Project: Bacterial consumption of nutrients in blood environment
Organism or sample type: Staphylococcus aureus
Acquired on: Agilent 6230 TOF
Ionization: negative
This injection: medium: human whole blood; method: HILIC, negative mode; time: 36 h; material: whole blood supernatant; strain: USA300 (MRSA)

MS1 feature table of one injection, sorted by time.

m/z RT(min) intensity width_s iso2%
444.884 19.17 9.0e3 35 -
420.855 19.17 8.8e3 17 -
258.920 19.18 1.0e4 17 -
414.889 19.18 9.7e3 63 -
506.869 19.20 1.2e4 62 -
1037.999 19.20 8.8e3 14 -
217.019 19.20 8.3e3 91 -
212.955 19.22 1.4e4 7 -
206.960 19.22 8.6e3 79 -
275.002 19.23 8.3e3 40 -
552.857 19.23 7.5e3 58 -
279.927 19.23 6.9e3 127 -
500.855 19.25 6.5e3 16 -
338.897 19.27 8.0e3 32 -
250.956 19.27 7.1e3 42 -
281.004 19.28 1.6e4 41 -
211.952 19.28 1.1e4 18 -
236.944 19.28 8.8e3 54 -
276.925 19.28 8.0e3 9 -
393.901 19.28 7.6e3 52 -
212.952 19.30 1.5e4 8 -
548.843 19.32 6.7e3 13 -
268.971 19.32 6.3e3 25 -
90.143 19.33 1.3e4 22 -
289.939 19.35 1.0e4 17 -
217.021 19.35 6.9e3 4 -
360.982 19.35 6.9e3 178 -
464.850 19.35 6.8e3 25 -
128.974 19.37 1.5e4 147 -
486.872 19.38 1.1e4 8 -
284.940 19.38 1.0e4 7 -
380.895 19.43 7.1e3 26 -
289.937 19.45 9.8e3 8 -
252.923 19.45 7.5e3 18 -
246.938 19.45 6.8e3 15 -
318.932 19.48 1.4e4 57 -
290.931 19.48 1.1e4 8 -
234.920 19.48 1.1e4 281 -
582.847 19.50 1.0e4 23 -
524.826 19.50 6.9e3 22 -
374.912 19.52 9.8e3 9 -
446.870 19.52 9.7e3 145 -
237.950 19.52 6.7e3 59 -
354.917 19.53 1.0e4 23 -
322.922 19.53 7.6e3 51 -
250.959 19.53 6.7e3 25 -
536.852 19.53 6.2e3 10 -
335.929 19.57 1.2e4 132 -
548.843 19.57 7.5e3 8 -
340.913 19.57 6.3e3 36 -
454.872 19.58 1.1e4 9 -
414.890 19.58 9.1e3 52 -
538.825 19.58 6.5e3 71 -
514.834 19.58 6.2e3 15 -
212.950 19.60 1.3e4 9 -
217.019 19.60 9.7e3 253 -
211.956 19.62 1.1e4 12 -
284.940 19.62 1.0e4 7 -
524.821 19.62 8.3e3 9 -
552.858 19.62 8.2e3 20 -
155.004 19.63 1.8e4 8 -
352.916 19.63 1.1e4 24 -
456.886 19.63 1.0e4 13 -
1021.644 19.65 1.2e4 8 -
1037.996 19.65 9.2e3 24 -
257.941 19.65 6.6e3 20 -
522.827 19.67 1.0e4 43 -
486.871 19.67 1.0e4 8 -
567.859 19.67 6.7e3 69 -
424.883 19.68 9.2e3 30 -
340.906 19.68 7.0e3 14 -
155.007 19.70 2.0e4 11 -
582.848 19.70 9.5e3 7 -
628.840 19.70 8.2e3 77 -
290.933 19.72 1.0e4 8 -
360.894 19.73 9.8e3 81 -
338.899 19.73 7.9e3 8 -
446.871 19.75 8.2e3 11 -
1035.793 19.77 7.1e3 14 -
484.867 19.77 7.1e3 7 -
1022.557 19.78 8.4e3 7 -
294.904 19.80 1.4e4 48 -
290.999 19.80 1.1e4 371 -
160.973 19.80 8.9e3 198 -
466.870 19.80 7.9e3 31 -
236.945 19.80 7.8e3 21 -
275.001 19.80 7.4e3 8 -
212.954 19.82 1.6e4 18 -
420.855 19.82 8.5e3 20 -
335.929 19.83 1.1e4 37 -
290.932 19.83 1.0e4 7 -
250.958 19.83 6.7e3 8 -
460.862 19.83 6.3e3 9 -
498.835 19.85 7.3e3 9 -
552.852 19.85 6.9e3 28 -
452.860 19.87 8.6e3 89 -
568.853 19.87 7.1e3 64 -
198.962 19.87 6.7e3 73 -
424.881 19.87 6.6e3 7 -
514.841 19.87 6.4e3 43 -
322.923 19.88 7.2e3 11 -
143.984 19.88 6.9e3 107 -
360.978 19.88 6.9e3 14 -
252.927 19.90 8.3e3 17 -
279.927 19.90 7.1e3 82 -
644.836 19.90 7.1e3 45 -
420.860 19.90 6.5e3 8 -
444.878 19.92 8.9e3 22 -
344.915 19.92 7.1e3 26 -
206.964 19.92 6.6e3 9 -
257.937 19.92 6.2e3 14 -
289.933 19.93 9.6e3 7 -
336.918 19.93 7.4e3 17 -
548.840 19.93 6.9e3 40 -
200.940 19.93 6.9e3 9 -
338.896 19.93 6.7e3 16 -
456.891 19.95 1.3e4 53 -
1021.654 19.95 1.2e4 10 -
506.871 19.97 1.2e4 35 -
446.873 19.97 9.1e3 39 -
311.905 19.97 8.3e3 170 -
175.965 19.98 6.4e3 31 -
486.870 20.00 1.1e4 22 -
436.883 20.00 9.9e3 44 -
443.897 20.00 7.3e3 75 -
391.906 20.02 7.6e3 381 -
444.883 20.03 8.7e3 42 -
628.842 20.03 7.6e3 6 -
452.857 20.05 8.4e3 5 -
289.937 20.07 1.1e4 15 -
422.858 20.08 9.7e3 176 -
336.923 20.08 8.6e3 18 -
500.852 20.08 8.3e3 84 -
424.885 20.08 8.2e3 17 -
322.922 20.10 8.3e3 60 -
250.956 20.10 7.6e3 19 -
528.835 20.10 7.1e3 114 -
544.836 20.10 6.7e3 41 -
484.873 20.13 8.5e3 41 -
274.945 20.15 1.9e4 81 -
281.004 20.15 1.5e4 10 -
275.003 20.17 7.6e3 8 -
656.881 20.17 6.3e3 180 -
362.887 20.20 2.2e4 133 -
359.916 20.20 7.4e3 267 -
306.927 20.20 7.2e3 95 -
380.894 20.20 7.2e3 12 -
582.843 20.22 9.6e3 25 -
294.947 20.23 8.7e3 48 -
644.830 20.23 7.3e3 16 -
460.856 20.23 7.2e3 7 -
385.872 20.23 6.2e3 99 -
552.863 20.25 7.6e3 18 -
567.861 20.25 6.3e3 33 -
1037.998 20.27 9.2e3 20 -
250.957 20.27 7.7e3 20 -
275.000 20.27 7.3e3 10 -
424.887 20.28 8.0e3 6 -
466.866 20.28 6.8e3 9 -
354.918 20.30 1.1e4 35 -
236.948 20.30 8.7e3 20 -
200.937 20.32 9.0e3 55 -
252.924 20.32 8.5e3 10 -
628.844 20.32 7.4e3 9 -
422.855 20.33 1.0e4 68 -
440.874 20.33 9.9e3 34 -
111.874 20.35 1.1e4 20 -
448.861 20.35 7.4e3 80 -
257.946 20.35 7.2e3 10 -
335.926 20.37 1.1e4 18 -
414.889 20.37 9.2e3 44 -
536.853 20.37 6.5e3 15 -
344.914 20.37 6.5e3 14 -
1021.643 20.38 1.2e4 6 -
90.144 20.40 1.3e4 13 -
308.924 20.40 9.2e3 15 -
338.897 20.40 7.8e3 37 -
466.871 20.40 7.8e3 47 -
522.825 20.42 1.1e4 83 -
446.876 20.42 9.3e3 6 -
206.961 20.42 7.4e3 35 -
336.919 20.42 7.4e3 11 -
360.899 20.43 9.7e3 14 -
492.846 20.45 6.2e3 70 -
644.837 20.47 6.9e3 14 -
284.942 20.48 1.0e4 30 -
444.885 20.48 9.5e3 6 -
338.900 20.48 7.4e3 28 -
468.867 20.48 7.2e3 48 -
460.862 20.52 8.0e3 39 -
528.833 20.52 6.5e3 27 -
380.898 20.55 6.4e3 63 -
318.932 20.57 1.4e4 45 -
252.925 20.57 8.3e3 24 -
275.001 20.57 7.6e3 10 -
1021.649 20.58 1.2e4 6 -
424.886 20.58 8.0e3 34 -
250.959 20.58 6.5e3 7 -
90.143 20.60 1.3e4 16 -
116.957 20.60 1.1e4 173 -
284.940 20.60 1.0e4 4 -
290.928 20.60 1.0e4 8 -
205.961 20.60 7.2e3 12 -
257.940 20.60 7.2e3 9 -
448.864 20.60 7.0e3 13 -
393.901 20.60 7.0e3 132 -
246.939 20.60 6.5e3 11 -
522.831 20.62 9.2e3 10 -
143.984 20.62 7.7e3 41 -
231.955 20.62 6.2e3 50 -
352.916 20.63 1.1e4 64 -
413.909 20.63 7.4e3 249 -
644.835 20.63 7.3e3 31 -
352.919 20.65 1.0e4 9 -
200.936 20.65 8.1e3 16 -
360.898 20.67 9.0e3 12 -
344.913 20.67 7.2e3 19 -
420.855 20.68 7.6e3 8 -
111.877 20.70 1.2e4 8 -
214.025 20.70 8.7e3 302 -
448.863 20.70 8.5e3 63 -
236.942 20.72 8.1e3 9 -
590.801 20.72 7.1e3 115 -
612.830 20.72 6.8e3 27 -
551.869 20.73 6.4e3 20 -
175.968 20.73 6.4e3 31 -
284.940 20.75 1.0e4 17 -
484.875 20.76 9.3e3 34 -
443.897 20.76 7.1e3 45 -
468.866 20.76 6.8e3 21 -
514.834 20.76 6.4e3 5 -
1021.641 20.78 1.3e4 17 -
258.921 20.78 1.1e4 114 -
484.867 20.78 7.1e3 10 -
380.896 20.78 6.9e3 41 -
211.954 20.80 1.2e4 18 -
582.847 20.80 9.7e3 21 -
628.836 20.80 8.5e3 57 -
420.859 20.80 7.2e3 6 -
274.946 20.81 2.0e4 42 -
212.953 20.85 1.5e4 41 -
460.861 20.85 7.7e3 14 -
240.931 20.88 1.7e4 355 -
318.933 20.88 1.5e4 58 -
290.932 20.88 1.1e4 44 -
568.851 20.88 7.0e3 24 -
446.870 20.90 8.7e3 37 -
252.922 20.90 7.6e3 33 -
257.939 20.90 6.9e3 22 -
530.829 20.91 8.9e3 206 -
551.865 20.91 6.4e3 26 -
205.962 20.93 7.1e3 19 -
552.858 20.93 6.8e3 21 -
446.876 20.95 9.1e3 9 -
160.974 20.95 9.1e3 14 -
338.895 20.95 7.7e3 10 -
206.963 20.95 7.1e3 15 -
360.982 20.95 6.5e3 132 -
354.917 20.96 1.2e4 40 -
444.883 20.96 9.4e3 26 -
233.924 20.96 7.4e3 163 -
500.855 20.96 6.5e3 8 -
283.938 20.96 6.3e3 77 -
524.823 20.98 9.1e3 152 -
222.952 20.98 7.5e3 77 -
275.001 21.00 7.0e3 7 -
538.822 21.00 6.5e3 19 -
336.922 21.01 7.8e3 15 -
582.848 21.03 9.6e3 32 -
360.901 21.03 8.8e3 8 -
424.883 21.03 7.0e3 24 -
544.832 21.03 6.6e3 57 -
289.935 21.05 1.0e4 11 -
205.961 21.05 7.8e3 36 -
414.892 21.06 7.8e3 6 -
281.004 21.10 1.6e4 30 -
236.947 21.10 9.5e3 36 -
306.927 21.10 7.6e3 48 -
336.915 21.10 7.4e3 7 -
482.845 21.10 6.2e3 11 -
212.952 21.11 1.4e4 15 -
294.946 21.11 8.9e3 31 -
514.834 21.11 6.8e3 19 -
644.828 21.11 6.6e3 10 -
592.802 21.11 6.3e3 8 -
354.922 21.13 9.5e3 7 -
444.880 21.13 8.9e3 6 -
498.841 21.13 7.3e3 7 -
1038.017 21.15 8.4e3 6 -
206.960 21.15 7.2e3 15 -
414.888 21.16 8.3e3 14 -
598.806 21.16 6.3e3 12 -
240.933 21.18 1.3e4 12 -
268.902 21.20 7.0e3 44 -
344.990 21.20 6.7e3 49 -
257.941 21.20 6.5e3 13 -
358.913 21.21 1.1e4 396 -
195.938 21.23 1.3e4 141 -
284.940 21.23 1.1e4 4 -
444.889 21.23 9.2e3 11 -
222.952 21.23 7.3e3 28 -
344.914 21.23 6.6e3 23 -
360.894 21.26 1.0e4 49 -
338.899 21.26 7.5e3 40 -
548.840 21.26 7.4e3 70 -
368.900 21.28 1.5e4 363 -
212.954 21.28 1.4e4 25 -
90.141 21.28 1.3e4 11 -
294.911 21.28 1.3e4 7 -
111.874 21.30 1.2e4 7 -
409.897 21.31 6.7e3 114 -
257.937 21.33 6.7e3 10 -
534.866 21.35 1.1e4 96 -
211.949 21.38 1.3e4 12 -
468.870 21.38 8.2e3 71 -
514.844 21.38 6.6e3 9 -
456.891 21.40 1.3e4 136 -
284.939 21.40 1.2e4 15 -
290.932 21.40 9.9e3 11 -
335.928 21.41 1.2e4 148 -
289.937 21.41 1.0e4 35 -
444.882 21.41 8.3e3 5 -
90.139 21.43 1.3e4 7 -
206.960 21.43 8.3e3 16 -
466.870 21.43 7.5e3 25 -
422.856 21.45 9.4e3 19 -
336.923 21.45 7.7e3 10 -
268.900 21.45 6.2e3 6 -
250.958 21.46 7.2e3 16 -
1021.660 21.48 1.2e4 4 -
446.872 21.48 1.0e4 118 -
440.874 21.48 1.0e4 38 -
175.966 21.48 6.4e3 38 -
486.869 21.50 1.1e4 169 -
276.927 21.50 7.7e3 6 -
354.918 21.51 1.1e4 33 -
454.870 21.51 1.0e4 9 -
484.872 21.51 9.8e3 69 -
420.856 21.51 8.1e3 14 -
252.926 21.51 8.0e3 18 -
1022.551 21.53 8.2e3 10 -
436.880 21.56 9.5e3 172 -
200.937 21.58 8.2e3 43 -
500.852 21.58 7.7e3 128 -
250.954 21.58 7.0e3 13 -
568.853 21.58 6.7e3 16 -
246.940 21.58 6.5e3 31 -
628.839 21.60 8.7e3 105 -
157.004 21.60 8.0e3 241 -
211.952 21.61 1.1e4 10 -
644.834 21.61 6.7e3 31 -
482.842 21.63 6.3e3 47 -
274.945 21.65 2.0e4 53 -
281.004 21.65 1.5e4 13 -
128.974 21.68 1.3e4 15 -
590.800 21.68 6.3e3 30 -
422.860 21.71 8.7e3 10 -
294.946 21.71 8.2e3 19 -
506.865 21.73 1.2e4 8 -
275.002 21.73 7.5e3 9 -
448.858 21.73 6.8e3 11 -
111.874 21.75 1.2e4 9 -
466.876 21.75 7.5e3 10 -
338.895 21.75 7.2e3 12 -
290.929 21.76 1.0e4 13 -
380.897 21.76 7.0e3 22 -
318.930 21.78 1.3e4 6 -
424.886 21.78 9.0e3 41 -
336.922 21.78 8.9e3 21 -
592.797 21.78 6.5e3 35 -
446.868 21.80 8.5e3 7 -
460.857 21.80 7.4e3 63 -
551.865 21.80 6.8e3 95 -
137.007 21.80 6.2e3 88 -
252.922 21.81 8.4e3 20 -
1022.550 21.81 8.2e3 8 -
284.947 21.85 9.7e3 7 -
237.950 21.85 6.6e3 138 -
612.824 21.85 6.3e3 12 -
514.835 21.86 6.5e3 15 -
274.947 21.88 1.8e4 14 -
318.933 21.88 1.5e4 76 -
268.973 21.88 7.2e3 24 -
534.863 21.90 1.1e4 39 -
344.914 21.90 6.7e3 23 -
492.850 21.90 6.3e3 10 -
212.951 21.91 1.5e4 8 -
454.867 21.91 1.1e4 87 -
338.901 21.91 6.6e3 11 -
289.936 21.93 1.0e4 18 -
414.890 21.93 8.4e3 40 -
322.923 21.93 7.6e3 27 -
466.872 21.93 7.3e3 9 -
538.821 21.93 6.2e3 29 -
265.947 21.95 7.1e3 39 -
1038.004 21.96 9.1e3 37 -
393.901 21.96 6.6e3 63 -
552.854 21.96 6.5e3 10 -
380.891 21.96 6.3e3 13 -
1021.651 21.98 1.2e4 14 -
